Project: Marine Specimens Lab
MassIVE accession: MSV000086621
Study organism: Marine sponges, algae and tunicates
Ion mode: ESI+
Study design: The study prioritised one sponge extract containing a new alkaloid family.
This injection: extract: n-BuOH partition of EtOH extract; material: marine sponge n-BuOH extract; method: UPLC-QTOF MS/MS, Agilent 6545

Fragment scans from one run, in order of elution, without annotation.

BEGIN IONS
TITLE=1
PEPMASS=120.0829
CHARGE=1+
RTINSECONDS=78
118.031 6
103.020 5
91.023 13
77.009 100
67.003 4
65.011 17
50.998 62
49.989 5
END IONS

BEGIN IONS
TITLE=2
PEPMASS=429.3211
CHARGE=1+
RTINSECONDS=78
225.134 17
183.113 11
182.129 13
165.106 7
157.074 8
116.039 8
113.054 7
112.056 47
98.029 9
86.066 92
72.053 22
71.019 16
70.037 100
60.030 14
END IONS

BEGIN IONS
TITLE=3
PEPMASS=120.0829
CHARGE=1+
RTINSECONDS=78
103.021 13
92.025 5
91.023 27
78.014 3
77.009 100
65.011 21
52.004 5
50.997 63
END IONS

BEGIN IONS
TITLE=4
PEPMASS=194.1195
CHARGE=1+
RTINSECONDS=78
121.051 7
120.047 36
119.037 4
104.024 23
103.022 100
102.014 9
93.038 9
92.027 6
91.023 26
79.023 8
77.008 93
65.008 6
50.996 12
END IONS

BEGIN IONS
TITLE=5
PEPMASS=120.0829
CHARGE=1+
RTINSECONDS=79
103.020 8
102.014 4
91.022 17
78.010 7
77.009 100
67.013 4
66.999 5
65.010 17
54.005 6
53.013 6
50.997 49
END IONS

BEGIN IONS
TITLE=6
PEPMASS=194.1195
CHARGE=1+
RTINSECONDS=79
120.049 35
106.031 5
104.026 15
103.021 100
94.043 7
93.038 24
91.023 34
80.025 6
80.017 8
79.014 10
77.009 55
74.971 5
72.024 4
70.983 7
END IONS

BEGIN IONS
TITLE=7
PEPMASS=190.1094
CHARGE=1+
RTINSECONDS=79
130.033 30
120.049 27
103.024 70
93.037 38
91.021 29
88.008 28
85.001 17
79.024 27
78.009 14
77.008 50
74.030 29
73.993 98
69.999 100
65.010 16
END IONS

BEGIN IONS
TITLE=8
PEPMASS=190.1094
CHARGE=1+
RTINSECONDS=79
119.011 27
115.018 22
107.020 26
103.022 54
91.021 6
79.025 27
77.010 48
74.031 31
73.994 32
69.999 100
67.022 34
60.998 24
59.045 12
54.991 59
END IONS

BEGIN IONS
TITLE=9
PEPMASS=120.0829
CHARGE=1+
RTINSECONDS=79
107.025 6
103.022 6
91.022 25
78.011 3
77.009 100
67.000 10
66.016 8
65.011 16
53.011 4
52.004 8
50.997 69
END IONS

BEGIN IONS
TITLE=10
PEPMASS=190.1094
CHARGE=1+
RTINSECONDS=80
120.024 6
119.017 13
118.039 5
116.040 6
95.014 22
91.021 9
77.008 100
75.995 4
73.992 26
70.980 5
70.000 29
56.023 5
50.994 8
END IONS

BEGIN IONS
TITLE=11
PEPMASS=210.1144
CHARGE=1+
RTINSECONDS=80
119.015 12
107.016 12
95.019 7
92.028 12
91.023 100
77.008 6
65.009 8
END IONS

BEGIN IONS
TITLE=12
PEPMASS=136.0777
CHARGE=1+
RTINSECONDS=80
108.021 5
107.017 21
91.023 38
78.011 7
77.009 47
73.986 5
66.015 13
65.936 4
65.011 100
62.996 7
60.957 12
55.001 5
54.990 10
50.997 19
END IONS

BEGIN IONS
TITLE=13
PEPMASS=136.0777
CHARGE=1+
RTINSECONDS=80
107.038 20
92.048 7
91.045 32
81.059 6
80.040 6
78.032 9
77.029 16
66.035 6
65.030 100
63.011 4
60.976 4
55.009 18
53.031 8
51.016 11
END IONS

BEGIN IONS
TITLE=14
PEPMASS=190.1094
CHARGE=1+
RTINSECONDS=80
132.044 21
119.037 14
107.035 14
103.045 38
95.038 55
94.055 17
93.060 10
82.925 36
81.034 14
77.029 100
74.052 13
74.013 41
70.017 28
65.030 31
END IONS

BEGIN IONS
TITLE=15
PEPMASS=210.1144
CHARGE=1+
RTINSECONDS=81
136.041 9
119.017 5
108.022 5
107.017 17
95.017 14
94.010 4
92.027 12
91.023 100
77.008 7
74.995 6
68.968 4
65.010 5
55.028 6
50.995 7
END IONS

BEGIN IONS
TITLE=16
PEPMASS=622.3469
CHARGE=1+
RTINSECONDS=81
296.131 6
295.128 8
235.106 21
229.083 50
211.069 13
202.089 12
201.087 67
183.078 13
137.044 8
136.041 64
132.067 4
121.031 4
86.067 5
72.052 100
END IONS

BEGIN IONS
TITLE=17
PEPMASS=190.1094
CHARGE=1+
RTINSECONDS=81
119.960 16
116.965 14
109.029 15
95.018 22
94.008 14
88.007 25
85.986 14
77.010 34
73.993 26
71.003 17
69.999 100
57.007 18
52.976 18
50.997 26
END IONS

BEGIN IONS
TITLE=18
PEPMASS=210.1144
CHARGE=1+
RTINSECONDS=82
120.023 4
119.015 12
117.023 5
107.017 8
95.020 9
92.026 19
91.023 100
79.024 5
77.012 7
72.050 5
65.011 13
61.985 4
57.027 4
56.023 5
END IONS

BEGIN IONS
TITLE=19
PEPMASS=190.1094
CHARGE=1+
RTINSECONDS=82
146.066 40
119.050 41
116.029 34
95.013 80
92.997 25
91.024 42
78.015 35
77.007 81
73.991 100
69.999 60
66.018 36
56.935 28
54.014 26
50.994 44
END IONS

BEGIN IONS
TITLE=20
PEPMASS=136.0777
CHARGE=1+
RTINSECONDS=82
107.015 25
94.008 10
91.023 40
82.036 11
78.012 15
77.007 82
74.995 9
66.013 11
65.009 100
62.995 14
60.959 9
55.002 11
54.989 19
50.996 20
END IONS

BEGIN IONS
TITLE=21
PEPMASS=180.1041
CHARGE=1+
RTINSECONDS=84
134.059 8
132.039 3
122.053 10
121.050 100
120.043 36
107.033 13
106.028 68
96.043 4
91.018 10
81.025 5
80.023 3
79.020 14
77.999 3
77.003 8
END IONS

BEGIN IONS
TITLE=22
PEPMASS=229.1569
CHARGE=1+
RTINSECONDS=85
111.000 10
96.044 26
86.062 40
85.007 21
84.993 12
72.049 34
70.033 100
69.998 25
69.038 57
60.013 15
58.034 11
57.024 16
56.019 43
54.005 16
END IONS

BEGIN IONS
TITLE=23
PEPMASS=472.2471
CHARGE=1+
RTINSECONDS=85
210.074 4
193.045 6
151.035 10
137.041 8
136.038 100
91.022 3
86.061 10
72.049 19
END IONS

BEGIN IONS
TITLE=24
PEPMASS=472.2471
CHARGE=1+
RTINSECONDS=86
210.075 3
193.049 4
169.055 4
151.038 9
137.041 6
136.039 100
119.012 5
102.019 4
91.021 5
86.064 24
72.049 36
70.033 8
55.025 4
END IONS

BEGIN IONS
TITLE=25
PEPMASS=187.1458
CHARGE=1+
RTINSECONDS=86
108.047 31
82.034 16
75.031 18
74.028 100
71.036 17
70.033 55
69.999 25
69.039 47
68.020 19
58.035 25
57.027 19
57.004 42
56.019 51
55.027 49
END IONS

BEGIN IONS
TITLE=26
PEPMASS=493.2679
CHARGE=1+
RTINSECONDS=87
207.076 7
188.072 4
187.071 31
180.046 7
162.056 4
148.058 3
142.051 7
136.039 4
127.050 6
121.051 17
120.046 100
88.006 6
86.065 29
72.051 42
END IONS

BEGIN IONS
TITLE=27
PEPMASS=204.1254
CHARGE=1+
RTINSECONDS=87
128.013 5
118.032 5
117.987 5
117.038 7
92.028 7
84.014 97
82.037 5
79.024 20
65.010 8
58.039 3
57.028 19
56.022 100
END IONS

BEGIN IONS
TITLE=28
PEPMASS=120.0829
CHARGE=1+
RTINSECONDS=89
103.018 4
94.006 4
91.020 10
81.037 5
78.012 9
77.009 100
68.018 4
67.000 6
66.014 9
65.010 30
62.994 6
51.997 5
51.991 7
50.997 75
END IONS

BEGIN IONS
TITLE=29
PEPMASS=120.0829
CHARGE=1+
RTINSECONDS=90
105.020 3
103.022 5
91.022 12
78.011 3
77.008 100
74.994 4
65.009 11
50.996 56
END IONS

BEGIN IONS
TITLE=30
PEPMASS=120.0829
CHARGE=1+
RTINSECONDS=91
103.020 7
91.025 22
78.013 11
77.009 100
66.999 8
65.010 14
62.994 7
52.001 6
50.996 63
49.987 4
END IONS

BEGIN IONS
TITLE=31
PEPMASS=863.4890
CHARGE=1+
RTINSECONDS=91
863.481 100
845.461 2
842.313 2
821.437 2
820.445 3
819.446 10
801.424 3
762.418 3
414.165 2
160.092 4
132.066 2
110.038 2
95.054 2
86.065 2
END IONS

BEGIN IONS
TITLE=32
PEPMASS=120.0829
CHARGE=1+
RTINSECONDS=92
118.026 5
104.024 4
103.026 5
92.025 3
91.022 20
78.011 4
77.009 100
76.960 6
66.999 3
66.015 6
65.011 18
50.998 68
49.989 6
END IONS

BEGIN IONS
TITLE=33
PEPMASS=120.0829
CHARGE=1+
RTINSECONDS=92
92.030 7
91.024 39
80.032 4
78.011 10
77.008 100
75.996 9
66.999 7
65.009 23
62.993 5
56.020 3
53.010 4
52.000 15
50.996 79
END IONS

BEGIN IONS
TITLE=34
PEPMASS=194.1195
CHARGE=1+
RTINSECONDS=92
121.050 8
120.048 33
104.024 9
103.022 100
93.036 13
92.026 5
91.023 15
79.020 3
78.010 8
77.010 35
70.036 4
65.008 4
54.006 5
50.999 5
END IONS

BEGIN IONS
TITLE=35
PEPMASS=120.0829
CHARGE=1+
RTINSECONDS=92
92.017 5
91.023 9
80.018 5
77.009 100
74.992 4
67.000 3
65.011 21
62.996 4
60.959 3
50.997 59
END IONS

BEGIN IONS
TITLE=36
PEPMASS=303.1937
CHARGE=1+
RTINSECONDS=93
175.953 12
120.046 13
116.039 44
113.074 22
102.025 16
87.068 14
86.066 100
84.015 42
74.032 44
73.995 12
72.050 13
69.999 60
69.041 72
56.022 13
END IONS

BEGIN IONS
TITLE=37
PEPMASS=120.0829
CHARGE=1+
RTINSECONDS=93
118.027 6
103.024 17
94.008 6
91.021 24
78.013 6
77.008 100
73.983 6
67.003 7
65.009 25
62.994 12
54.007 7
53.012 7
50.997 86
49.990 5
END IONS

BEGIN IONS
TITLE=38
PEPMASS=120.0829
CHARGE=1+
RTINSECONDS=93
91.022 10
78.011 5
77.009 69
65.009 19
62.993 5
60.957 3
50.996 100
49.988 6
END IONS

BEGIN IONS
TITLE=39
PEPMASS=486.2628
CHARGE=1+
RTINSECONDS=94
215.104 7
210.075 4
193.048 5
170.080 5
169.059 7
151.042 4
137.045 10
136.042 100
119.015 8
116.037 6
87.070 5
86.066 59
72.052 13
69.042 4
END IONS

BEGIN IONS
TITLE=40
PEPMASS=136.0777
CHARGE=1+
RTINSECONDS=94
107.018 20
94.032 15
92.016 12
91.991 9
91.025 29
78.015 13
78.005 28
77.009 67
74.992 11
66.006 9
65.011 100
55.001 13
53.011 11
50.995 10
END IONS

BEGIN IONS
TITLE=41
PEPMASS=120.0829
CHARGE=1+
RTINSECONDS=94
118.029 5
103.022 12
102.011 3
91.023 16
88.963 4
78.010 4
77.009 89
74.890 3
67.002 4
65.010 16
64.005 4
58.924 6
50.997 100
END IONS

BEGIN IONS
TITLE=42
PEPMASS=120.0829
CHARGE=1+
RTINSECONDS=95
103.026 8
102.013 14
100.901 5
91.024 25
80.032 6
78.009 9
77.010 100
67.026 6
65.012 18
62.996 8
53.012 5
52.000 9
50.997 89
49.991 6
END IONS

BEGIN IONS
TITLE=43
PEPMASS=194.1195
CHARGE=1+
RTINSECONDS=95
120.048 56
108.015 7
104.026 9
103.022 100
98.052 7
93.037 9
91.024 43
79.024 5
78.988 8
77.009 41
72.910 10
70.038 8
58.037 7
57.040 7
END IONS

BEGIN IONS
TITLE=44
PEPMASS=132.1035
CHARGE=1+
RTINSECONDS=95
104.019 4
90.873 4
77.009 7
65.012 9
59.043 10
58.038 100
55.908 11
50.995 5
END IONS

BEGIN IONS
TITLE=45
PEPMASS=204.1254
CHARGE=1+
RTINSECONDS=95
160.074 7
143.073 4
117.052 5
103.054 6
102.930 4
84.043 56
78.033 9
71.045 5
69.031 4
68.047 12
61.008 7
58.034 8
56.048 100
55.932 16
END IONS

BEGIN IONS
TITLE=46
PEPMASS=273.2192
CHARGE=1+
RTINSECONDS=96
247.101 3
154.095 5
116.037 4
88.008 6
87.069 11
86.065 100
70.045 5
69.040 46
57.030 16
56.023 5
END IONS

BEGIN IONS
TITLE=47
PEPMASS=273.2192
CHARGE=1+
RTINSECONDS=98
163.026 4
157.000 4
151.018 4
93.995 4
89.008 4
87.070 8
86.065 100
85.014 4
84.013 9
80.024 4
70.037 34
69.041 33
60.985 3
55.027 5
END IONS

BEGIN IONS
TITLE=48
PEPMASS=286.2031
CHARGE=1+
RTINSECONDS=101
142.997 10
124.987 16
99.010 8
97.995 11
96.995 100
86.065 4
82.980 18
78.985 3
70.032 8
69.003 21
58.036 3
57.042 8
54.989 4
53.010 4
END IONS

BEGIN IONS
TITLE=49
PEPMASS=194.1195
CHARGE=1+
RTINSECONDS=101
121.051 6
120.045 22
104.022 10
103.020 100
93.037 6
91.022 20
79.023 4
78.010 4
77.007 64
END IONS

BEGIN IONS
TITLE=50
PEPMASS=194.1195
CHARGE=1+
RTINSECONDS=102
121.049 4
120.048 45
119.037 14
118.033 4
104.024 13
103.022 100
102.017 5
94.031 8
93.039 4
91.022 23
79.024 7
78.012 6
77.009 49
55.026 5
END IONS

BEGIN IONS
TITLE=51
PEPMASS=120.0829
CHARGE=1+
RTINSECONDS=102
103.024 5
91.022 35
78.013 5
77.009 78
76.001 5
74.994 4
67.000 8
65.009 36
50.997 100
END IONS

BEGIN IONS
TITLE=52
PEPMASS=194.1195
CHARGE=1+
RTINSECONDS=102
121.050 12
120.048 30
104.027 15
103.022 100
94.037 6
93.042 10
91.022 22
79.022 5
77.009 68
50.996 4
END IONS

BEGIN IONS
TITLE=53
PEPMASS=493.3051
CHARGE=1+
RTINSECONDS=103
235.069 3
208.076 4
207.076 30
161.093 3
160.098 15
137.045 5
136.041 100
86.065 27
72.052 44
END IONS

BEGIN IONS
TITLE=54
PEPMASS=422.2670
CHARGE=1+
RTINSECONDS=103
185.092 4
161.105 5
160.097 4
137.044 15
136.042 100
120.044 11
119.017 5
103.022 3
91.022 16
86.066 37
84.016 4
72.051 58
70.034 3
57.030 6
END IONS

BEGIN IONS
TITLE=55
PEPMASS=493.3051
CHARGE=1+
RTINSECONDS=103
253.119 3
235.070 4
208.077 10
207.077 39
187.072 4
160.097 17
143.088 3
137.045 8
136.042 100
86.066 20
73.053 8
72.052 59
69.005 5
57.032 5
END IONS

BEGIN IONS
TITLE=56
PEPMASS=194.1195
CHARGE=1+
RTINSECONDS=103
121.049 11
120.046 34
118.031 4
105.026 5
104.029 6
103.022 100
93.036 6
92.024 5
91.023 8
77.008 42
65.010 5
56.021 5
END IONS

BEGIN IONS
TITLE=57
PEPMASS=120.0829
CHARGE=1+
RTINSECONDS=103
103.023 5
102.011 6
94.010 8
91.023 25
88.903 4
81.905 8
79.023 11
78.013 4
77.009 86
76.001 4
66.012 6
65.009 18
53.011 4
50.997 100
END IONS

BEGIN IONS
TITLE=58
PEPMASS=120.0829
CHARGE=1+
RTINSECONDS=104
103.019 5
91.023 12
78.010 11
77.009 100
74.991 4
66.999 5
65.010 12
52.984 5
50.997 82
END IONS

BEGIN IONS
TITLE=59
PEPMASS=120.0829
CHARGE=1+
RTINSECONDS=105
104.028 7
103.023 5
91.025 34
79.025 5
78.012 12
77.010 100
76.906 6
76.002 12
74.992 4
68.003 6
67.024 3
65.010 21
50.997 92
49.990 4
END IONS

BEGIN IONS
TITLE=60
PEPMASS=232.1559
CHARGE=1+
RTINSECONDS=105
191.975 4
120.049 21
119.015 5
104.027 4
103.023 38
85.021 4
84.015 100
83.038 4
82.983 5
78.998 4
77.011 9
69.042 14
60.018 4
56.024 34
END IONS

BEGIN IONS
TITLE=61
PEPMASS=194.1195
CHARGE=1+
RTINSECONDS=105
152.024 4
140.017 5
121.052 4
120.045 9
114.003 5
107.017 9
104.024 12
103.024 100
93.036 21
92.028 5
91.024 16
79.024 9
78.015 7
77.009 68
END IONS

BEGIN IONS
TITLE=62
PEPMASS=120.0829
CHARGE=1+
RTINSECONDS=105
118.031 7
91.022 11
79.014 3
77.008 100
76.983 3
76.003 3
65.009 16
62.994 7
52.975 4
50.996 40
49.991 6
END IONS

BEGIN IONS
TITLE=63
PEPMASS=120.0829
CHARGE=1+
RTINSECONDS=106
103.021 5
91.022 17
81.924 4
79.020 6
78.012 3
77.008 100
75.999 4
66.998 11
65.012 13
51.999 4
50.997 49
END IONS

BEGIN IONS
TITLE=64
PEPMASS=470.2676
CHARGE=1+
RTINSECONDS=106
210.077 3
193.048 13
180.057 3
151.038 7
137.042 11
136.040 42
130.054 5
121.051 6
120.047 84
119.017 4
91.022 3
86.065 100
72.052 8
END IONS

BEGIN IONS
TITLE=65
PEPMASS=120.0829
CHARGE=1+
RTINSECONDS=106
118.036 4
104.025 4
103.022 19
102.011 7
92.028 7
91.024 14
78.010 5
77.010 100
67.002 6
65.011 35
60.958 5
52.004 7
50.997 85
49.989 17
END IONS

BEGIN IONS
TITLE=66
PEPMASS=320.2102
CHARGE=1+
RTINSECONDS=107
277.145 25
276.144 100
204.053 49
192.050 13
180.051 79
163.025 61
151.039 10
138.030 73
135.034 11
119.014 16
101.024 9
84.013 14
81.037 9
69.017 11
END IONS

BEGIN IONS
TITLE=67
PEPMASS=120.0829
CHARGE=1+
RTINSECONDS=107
94.007 6
93.024 10
91.023 12
79.029 5
78.011 8
77.009 100
73.984 5
67.000 9
65.056 6
65.009 24
60.959 6
52.001 8
51.992 6
50.997 73
END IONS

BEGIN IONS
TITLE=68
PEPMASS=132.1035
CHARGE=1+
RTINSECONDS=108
117.056 4
115.052 6
104.048 4
92.047 5
91.053 12
79.053 6
77.038 10
65.037 7
59.069 11
58.065 100
56.938 3
51.022 17
END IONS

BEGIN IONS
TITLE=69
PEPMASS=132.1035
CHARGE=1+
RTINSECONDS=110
91.026 28
77.007 17
72.907 9
71.045 5
65.010 8
59.040 8
58.038 100
56.021 7
52.975 3
51.994 10
50.995 5
END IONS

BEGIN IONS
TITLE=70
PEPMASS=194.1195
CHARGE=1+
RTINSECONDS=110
140.017 7
121.049 15
120.045 39
104.024 22
103.022 100
93.038 19
92.025 15
91.023 25
82.034 9
79.024 14
78.012 8
77.009 63
65.009 9
50.997 11
END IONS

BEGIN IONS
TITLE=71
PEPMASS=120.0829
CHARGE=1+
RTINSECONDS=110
104.015 9
94.011 8
91.025 53
88.903 13
78.014 10
77.009 100
74.890 13
67.001 50
66.018 7
66.005 7
65.010 28
58.035 8
51.999 30
50.997 82
END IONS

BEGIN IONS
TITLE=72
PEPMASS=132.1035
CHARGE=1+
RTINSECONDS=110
91.026 10
90.008 7
65.010 22
59.046 5
58.039 100
55.907 11
55.026 3
END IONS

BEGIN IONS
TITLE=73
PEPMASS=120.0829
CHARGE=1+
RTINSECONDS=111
106.062 7
91.051 21
79.051 9
79.040 6
77.036 100
67.026 7
67.006 6
65.037 22
63.023 6
60.985 12
55.932 8
55.051 8
53.037 6
51.021 51
END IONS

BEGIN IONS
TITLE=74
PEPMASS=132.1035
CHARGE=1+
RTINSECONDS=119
91.056 4
78.045 3
77.038 11
70.062 6
65.037 11
63.020 5
62.983 4
59.070 9
58.995 3
58.065 100
56.940 4
53.037 7
END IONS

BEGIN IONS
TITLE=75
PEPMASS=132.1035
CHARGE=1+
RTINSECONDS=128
93.040 3
91.026 3
77.037 11
73.025 4
60.077 4
59.067 7
58.065 100
55.018 3
51.022 10
END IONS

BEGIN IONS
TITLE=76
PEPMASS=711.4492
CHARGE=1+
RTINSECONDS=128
711.447 100
411.195 3
396.251 3
323.145 3
253.163 4
204.051 3
185.093 3
180.098 3
163.006 3
135.059 3
103.072 4
86.095 4
72.087 5
70.064 4
END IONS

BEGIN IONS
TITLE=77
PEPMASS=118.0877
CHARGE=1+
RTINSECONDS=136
94.039 13
93.055 5
91.053 33
90.901 8
77.038 30
67.027 46
65.037 16
65.013 5
62.980 8
59.069 10
58.064 100
53.036 5
52.019 4
51.022 23
END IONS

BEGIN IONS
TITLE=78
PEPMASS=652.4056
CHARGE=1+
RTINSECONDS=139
652.401 100
624.362 5
539.311 5
509.305 5
481.312 7
364.123 5
334.249 6
313.146 6
266.103 5
249.086 5
220.139 5
182.094 5
161.036 5
76.037 5
END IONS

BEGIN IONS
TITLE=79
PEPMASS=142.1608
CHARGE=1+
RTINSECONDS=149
115.055 14
98.057 8
89.033 10
88.015 6
84.076 15
63.024 9
60.984 19
58.063 100
55.051 22
51.021 4
END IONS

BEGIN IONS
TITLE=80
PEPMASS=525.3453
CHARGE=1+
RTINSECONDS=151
525.342 100
466.296 46
220.169 50
206.152 46
204.135 48
201.103 38
177.134 31
159.117 32
153.052 38
150.093 39
149.103 33
95.085 38
69.068 32
55.055 31
END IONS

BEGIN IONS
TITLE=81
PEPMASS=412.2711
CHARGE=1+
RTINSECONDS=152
222.102 12
189.171 13
181.094 12
180.093 100
170.111 6
159.124 11
135.122 8
119.091 10
113.075 6
107.089 10
83.092 16
81.076 10
70.069 10
55.058 10
END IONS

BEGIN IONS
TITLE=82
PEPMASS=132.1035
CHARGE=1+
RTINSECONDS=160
104.966 4
91.053 3
90.898 4
89.035 5
87.903 8
59.065 10
58.065 100
51.022 23
END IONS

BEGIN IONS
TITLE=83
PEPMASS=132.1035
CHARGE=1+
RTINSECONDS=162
106.072 8
77.040 10
65.040 10
60.082 4
59.073 3
58.066 100
51.023 4
END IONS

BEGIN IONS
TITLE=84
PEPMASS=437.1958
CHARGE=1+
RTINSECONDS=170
437.200 66
374.301 50
267.138 50
246.086 100
227.084 59
199.884 51
191.020 57
127.015 52
122.058 45
95.084 80
91.059 45
86.100 55
67.053 89
58.062 44
END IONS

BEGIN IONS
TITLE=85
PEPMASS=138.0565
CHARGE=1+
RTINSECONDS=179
124.040 18
94.063 64
93.056 30
92.048 98
81.936 24
79.040 54
78.032 66
68.044 36
66.044 38
66.032 100
65.037 91
53.037 31
52.032 41
51.023 27
END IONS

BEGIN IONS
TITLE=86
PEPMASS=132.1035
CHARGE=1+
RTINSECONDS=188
100.931 3
77.038 11
59.073 10
58.064 100
END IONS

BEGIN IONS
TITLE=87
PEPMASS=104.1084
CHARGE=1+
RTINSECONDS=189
90.914 17
88.991 19
78.041 15
77.036 9
74.922 11
65.037 17
60.989 15
58.065 100
51.022 48
END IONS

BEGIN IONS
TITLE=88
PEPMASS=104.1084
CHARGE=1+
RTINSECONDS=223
77.040 20
74.922 7
60.079 11
58.065 100
53.038 15
51.021 11
END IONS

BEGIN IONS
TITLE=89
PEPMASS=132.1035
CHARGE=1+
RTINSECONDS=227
104.970 5
102.953 4
92.055 6
89.038 15
77.036 9
65.041 3
59.069 23
58.065 100
END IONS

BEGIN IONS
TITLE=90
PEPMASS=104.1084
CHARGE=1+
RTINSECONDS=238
77.035 17
76.017 28
74.920 34
60.078 12
59.066 13
58.064 100
56.047 25
55.040 12
51.022 23
END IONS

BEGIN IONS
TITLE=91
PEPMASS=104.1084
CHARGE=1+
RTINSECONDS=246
90.913 6
80.047 21
75.926 5
74.919 36
65.038 7
60.078 9
59.067 18
58.065 100
51.019 15
END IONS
